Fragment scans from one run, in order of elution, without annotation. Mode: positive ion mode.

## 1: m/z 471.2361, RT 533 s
133.085 ... 62
142.940 ... 107
391.283 ... 60
471.236 ... 1000

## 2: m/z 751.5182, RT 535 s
751.517 ... 1000

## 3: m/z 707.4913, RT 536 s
707.491 ... 1000
707.663 ... 19

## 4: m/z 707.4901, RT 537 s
707.489 ... 1000

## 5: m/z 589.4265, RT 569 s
589.427 ... 1000

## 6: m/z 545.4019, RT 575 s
283.262 ... 122
545.401 ... 1000

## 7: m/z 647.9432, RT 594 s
133.087 ... 408
144.073 ... 350
177.110 ... 1000
221.129 ... 353
289.164 ... 477
311.292 ... 653
646.390 ... 529

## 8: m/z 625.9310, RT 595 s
133.086 ... 616
144.078 ... 331
166.089 ... 251
177.112 ... 1000
188.102 ... 384
283.259 ... 232
311.296 ... 442
333.188 ... 316
377.214 ... 261

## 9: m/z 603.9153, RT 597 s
133.088 ... 438
144.076 ... 457
177.112 ... 1000
188.106 ... 408
210.115 ... 397
287.147 ... 408
333.187 ... 450
377.215 ... 584
435.220 ... 539

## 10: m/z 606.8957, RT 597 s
133.083 ... 35
603.442 ... 521
604.445 ... 1000
606.897 ... 559

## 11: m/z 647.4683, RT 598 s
647.467 ... 1000

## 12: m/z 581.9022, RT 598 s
133.088 ... 865
144.075 ... 621
166.091 ... 240
177.113 ... 573
228.162 ... 212
255.238 ... 267
283.261 ... 1000
333.186 ... 233
368.349 ... 238
377.213 ... 260

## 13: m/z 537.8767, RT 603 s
102.067 ... 655
133.086 ... 1000
144.076 ... 697
166.087 ... 595
177.112 ... 917
221.142 ... 655
283.261 ... 901
377.213 ... 519
413.283 ... 530
421.236 ... 451
427.301 ... 455
441.317 ... 508
525.293 ... 712

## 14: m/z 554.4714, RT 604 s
133.089 ... 25
177.112 ... 42
199.134 ... 838
200.137 ... 108
311.294 ... 1000
312.298 ... 199
552.349 ... 31
552.859 ... 34
554.477 ... 269

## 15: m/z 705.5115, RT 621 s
705.512 ... 1000

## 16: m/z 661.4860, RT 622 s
661.486 ... 1000

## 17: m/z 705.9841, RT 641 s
133.087 ... 972
144.078 ... 595
166.093 ... 361
177.113 ... 1000
188.104 ... 255
232.127 ... 403
421.234 ... 340

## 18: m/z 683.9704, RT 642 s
117.090 ... 256
133.088 ... 691
144.075 ... 900
166.087 ... 514
177.111 ... 1000
210.115 ... 258
221.137 ... 226
333.189 ... 584
377.216 ... 407
421.239 ... 316
463.253 ... 296
507.282 ... 290

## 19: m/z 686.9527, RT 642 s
133.087 ... 90
144.078 ... 131
165.054 ... 55
166.090 ... 119
177.113 ... 142
188.103 ... 169
377.212 ... 94
686.950 ... 1000

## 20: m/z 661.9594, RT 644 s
133.086 ... 1000
134.090 ... 212
144.075 ... 400
146.095 ... 292
166.088 ... 487
177.111 ... 578
199.090 ... 218
210.110 ... 339
221.140 ... 379
336.205 ... 316
377.212 ... 337
421.248 ... 208
657.365 ... 242

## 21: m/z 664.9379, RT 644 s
133.085 ... 60
144.077 ... 63
166.089 ... 96
221.139 ... 45
421.242 ... 46
664.937 ... 1000

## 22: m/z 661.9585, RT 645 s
133.085 ... 437
144.075 ... 712
166.091 ... 558
177.112 ... 540
188.100 ... 193
210.118 ... 207
333.193 ... 259
377.218 ... 270
421.245 ... 349
457.317 ... 330
485.360 ... 209
657.367 ... 253
659.469 ... 1000

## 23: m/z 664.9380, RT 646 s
133.084 ... 86
144.075 ... 122
177.112 ... 64
333.194 ... 61
375.203 ... 54
377.209 ... 82
421.237 ... 55
664.937 ... 1000

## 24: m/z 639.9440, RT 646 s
133.085 ... 923
144.076 ... 1000
177.112 ... 801
188.100 ... 573
243.123 ... 254
289.163 ... 239
377.215 ... 591
385.370 ... 284
486.342 ... 230
613.329 ... 271

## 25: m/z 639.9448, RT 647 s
117.091 ... 155
133.087 ... 1000
144.078 ... 314
155.096 ... 175
155.177 ... 156
166.089 ... 375
177.113 ... 527
199.124 ... 177
232.124 ... 245
311.299 ... 154
333.189 ... 310
377.217 ... 303
421.238 ... 160
427.301 ... 188
513.371 ... 225
613.352 ... 219

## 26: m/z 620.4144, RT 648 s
133.085 ... 53
144.075 ... 46
166.090 ... 45
177.113 ... 38
188.103 ... 51
210.115 ... 34
283.264 ... 32
333.191 ... 30
377.215 ... 39
613.329 ... 32
617.447 ... 32
620.411 ... 1000

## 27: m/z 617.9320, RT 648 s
133.086 ... 322
134.091 ... 109
144.077 ... 522
155.100 ... 131
166.088 ... 399
177.112 ... 691
188.105 ... 151
210.116 ... 189
221.140 ... 301
232.130 ... 111
283.260 ... 155
334.197 ... 136
377.210 ... 444
421.245 ... 195
485.329 ... 110
569.311 ... 135
613.340 ... 154
615.444 ... 1000

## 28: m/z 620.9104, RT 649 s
133.086 ... 69
144.077 ... 61
166.089 ... 63
177.113 ... 34
221.132 ... 28
283.261 ... 39
289.159 ... 30
333.192 ... 37
375.201 ... 25
377.217 ... 33
570.325 ... 25
613.336 ... 26
620.911 ... 1000

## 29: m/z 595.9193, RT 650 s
102.067 ... 237
133.085 ... 875
144.076 ... 1000
166.090 ... 278
177.114 ... 477
188.105 ... 336
210.117 ... 216
221.137 ... 498
232.131 ... 228
241.179 ... 244
333.188 ... 198
377.212 ... 264
421.242 ... 487
569.317 ... 315

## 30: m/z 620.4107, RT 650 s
133.087 ... 72
166.093 ... 77
177.114 ... 84
188.103 ... 80
620.410 ... 1000

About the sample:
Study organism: Homo sapiens
Instrument: maXis
Preparation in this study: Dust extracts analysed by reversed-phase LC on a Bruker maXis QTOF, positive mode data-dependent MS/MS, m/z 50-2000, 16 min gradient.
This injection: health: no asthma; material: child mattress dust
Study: Mattress Dust
